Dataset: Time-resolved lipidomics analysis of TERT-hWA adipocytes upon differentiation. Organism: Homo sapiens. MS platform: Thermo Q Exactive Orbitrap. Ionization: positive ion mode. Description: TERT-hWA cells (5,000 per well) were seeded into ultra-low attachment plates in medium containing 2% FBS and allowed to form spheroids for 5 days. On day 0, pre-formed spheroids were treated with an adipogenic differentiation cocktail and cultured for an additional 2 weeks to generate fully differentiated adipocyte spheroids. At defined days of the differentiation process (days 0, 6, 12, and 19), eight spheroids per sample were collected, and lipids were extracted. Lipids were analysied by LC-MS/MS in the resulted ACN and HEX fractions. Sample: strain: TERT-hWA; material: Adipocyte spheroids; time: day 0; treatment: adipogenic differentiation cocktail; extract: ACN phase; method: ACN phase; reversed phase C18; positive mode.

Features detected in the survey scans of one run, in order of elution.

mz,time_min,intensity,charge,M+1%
770.5694,9.81,9.2e4,1,38
748.5281,9.81,7.5e4,-,-
818.5883,9.81,4.7e4,-,-
309.2833,9.81,3.7e4,-,-
271.1533,9.81,3.7e4,-,-
322.2952,9.81,3.5e4,-,-
285.2426,9.81,3.3e4,-,-
896.6037,9.86,1.0e5,1,51
793.5462,9.86,7.8e4,-,-
341.1575,9.86,5.8e4,-,-
1032.5795,9.86,3.8e4,-,-
325.1994,9.86,3.5e4,-,-
308.2071,9.86,2.9e4,-,-
830.5674,9.90,1.5e5,1,54
804.5511,9.90,1.3e5,1,46
964.5910,9.90,7.4e4,-,-
728.5211,9.90,7.1e4,-,-
327.1418,9.95,5.1e4,-,-
539.4080,9.95,4.7e4,-,-
278.1316,9.95,3.5e4,-,-
326.2540,9.95,3.2e4,-,-
257.1366,9.99,4.1e4,-,-
265.1420,9.99,3.4e4,-,-
814.5600,10.04,6.9e4,-,-
517.4259,10.04,4.9e4,-,-
729.5917,10.08,1.0e5,1,50
740.5239,10.08,7.6e4,-,-
299.1469,10.08,4.9e4,-,-
295.1519,10.08,4.7e4,-,-
276.1809,10.08,4.0e4,-,-
336.2020,10.08,4.0e4,-,-
822.5238,10.12,4.2e4,-,-
460.3063,10.12,3.4e4,-,-
297.1311,10.12,3.3e4,-,-
560.4232,10.17,5.2e4,-,-
268.1756,10.17,4.4e4,-,-
381.3410,10.17,3.7e4,-,-
327.1783,10.17,3.4e4,-,-
330.2639,10.17,3.4e4,-,-
281.1648,10.17,3.2e4,-,-
446.8882,10.21,5.9e4,-,-
400.9034,10.21,3.7e4,-,-
468.8907,10.21,3.6e4,-,-
259.1523,10.21,3.6e4,-,-
427.8469,10.21,3.6e4,-,-
698.7920,10.21,3.5e4,-,-
479.3947,10.21,3.3e4,-,-
651.8673,10.26,5.6e4,-,-
349.0604,10.26,5.1e4,-,-
536.8030,10.26,3.4e4,-,-
896.7978,10.30,5.4e4,-,-
300.1808,10.30,4.7e4,-,-
414.3128,10.30,4.0e4,-,-
251.1641,10.30,3.9e4,-,-
352.2481,10.30,3.8e4,-,-
348.3474,10.30,3.4e4,-,-
748.5277,10.35,1.2e5,-,-
716.5243,10.35,5.9e4,-,-
685.5515,10.39,1.4e5,-,-
310.2228,10.39,5.5e4,-,-
327.3817,10.39,4.1e4,-,-
313.2357,10.39,4.0e4,-,-
531.4410,10.44,9.7e4,-,-
328.2479,10.44,4.4e4,-,-
278.2692,10.44,3.9e4,-,-
326.2688,10.44,3.6e4,-,-
727.5698,10.48,1.1e5,1,38
1115.5326,10.48,1.0e5,1,70
794.5686,10.48,1.0e5,-,-
859.5608,10.48,1.0e5,-,-
877.5762,10.48,8.3e4,2,94
832.5840,10.48,7.5e4,-,-
1037.5164,10.48,6.7e4,-,-
802.2043,10.48,5.7e4,-,-
265.1797,10.48,5.0e4,-,-
420.2600,10.48,4.7e4,-,-
705.2369,10.48,4.6e4,-,-
336.2383,10.48,4.1e4,-,-
385.1840,10.48,4.0e4,-,-
292.2117,10.48,3.5e4,-,-
368.2920,10.48,3.2e4,-,-
901.5420,10.53,1.2e5,1,59
969.5300,10.53,1.1e5,1,62
895.5473,10.53,1.0e5,-,-
764.1010,10.53,9.6e4,-,-
873.5672,10.53,8.8e4,-,-
753.3672,10.53,8.1e4,-,-
768.2065,10.53,6.3e4,-,-
1105.5041,10.53,6.1e4,-,-
364.2335,10.53,5.8e4,-,-
1183.5202,10.53,5.7e4,-,-
838.5667,10.53,5.4e4,-,-
874.5577,10.53,4.8e4,-,-
773.2193,10.53,4.5e4,-,-
325.1626,10.53,4.5e4,-,-
268.1546,10.53,4.5e4,-,-
320.2428,10.53,4.2e4,-,-
339.1418,10.53,4.1e4,-,-
917.5248,10.53,4.1e4,-,-
796.5879,10.57,1.3e5,1,57
